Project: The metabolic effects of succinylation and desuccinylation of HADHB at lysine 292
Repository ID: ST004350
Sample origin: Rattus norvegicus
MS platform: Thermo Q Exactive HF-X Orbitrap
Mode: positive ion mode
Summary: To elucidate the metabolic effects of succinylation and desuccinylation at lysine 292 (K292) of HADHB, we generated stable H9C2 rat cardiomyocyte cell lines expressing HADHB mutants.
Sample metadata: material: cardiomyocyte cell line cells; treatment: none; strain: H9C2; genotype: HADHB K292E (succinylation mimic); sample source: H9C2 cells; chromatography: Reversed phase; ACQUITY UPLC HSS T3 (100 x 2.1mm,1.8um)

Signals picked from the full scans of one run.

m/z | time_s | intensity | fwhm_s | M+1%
130.1227 | 162 | 6.8e5 | 6 | -
111.5413 | 162 | 6.6e5 | 10 | -
284.9725 | 162 | 6.3e5 | 20 | -
469.7426 | 163 | 7.0e6 | 5 | 73
261.6409 | 163 | 1.9e6 | 6 | 32
625.9891 | 163 | 1.7e6 | 4 | 106
343.2184 | 163 | 1.6e6 | 6 | 49
464.2505 | 163 | 1.4e6 | 4 | -
235.6701 | 163 | 7.8e5 | 5 | -
318.2023 | 163 | 7.5e5 | 3 | -
417.5491 | 163 | 7.4e5 | 9 | -
225.1106 | 163 | 6.8e5 | 10 | -
314.9331 | 163 | 6.8e5 | 7 | -
469.9923 | 164 | 6.8e6 | 5 | 39
333.6682 | 164 | 4.7e6 | 5 | 48
375.9947 | 164 | 3.9e6 | 5 | -
376.3942 | 164 | 2.5e6 | 6 | -
376.5943 | 164 | 1.3e6 | 3 | -
148.1062 | 164 | 1.1e6 | 4 | -
338.2058 | 164 | 8.7e5 | 6 | -
83.0663 | 164 | 7.9e5 | 8 | -
98.0142 | 164 | 7.9e5 | 26 | -
221.1225 | 164 | 3.2e6 | 5 | -
623.5661 | 164 | 1.1e6 | 6 | -
227.1446 | 164 | 1.0e6 | 3 | -
302.2078 | 164 | 7.4e5 | 11 | -
112.5197 | 164 | 6.1e5 | 11 | -
456.8449 | 165 | 2.1e6 | 5 | -
623.4401 | 165 | 1.2e6 | 7 | -
83.0641 | 165 | 1.2e6 | 16 | -
127.0870 | 165 | 1.1e6 | 9 | -
367.8889 | 165 | 1.1e6 | 3 | -
612.1819 | 165 | 8.9e5 | 21 | -
137.0961 | 165 | 8.3e5 | 7 | -
380.7048 | 165 | 7.8e5 | 5 | -
311.5149 | 165 | 6.5e5 | 3 | -
159.1130 | 165 | 6.3e5 | 6 | -
284.8155 | 166 | 2.0e6 | 5 | 35
456.6453 | 166 | 1.5e6 | 8 | -
380.8714 | 166 | 1.3e6 | 5 | -
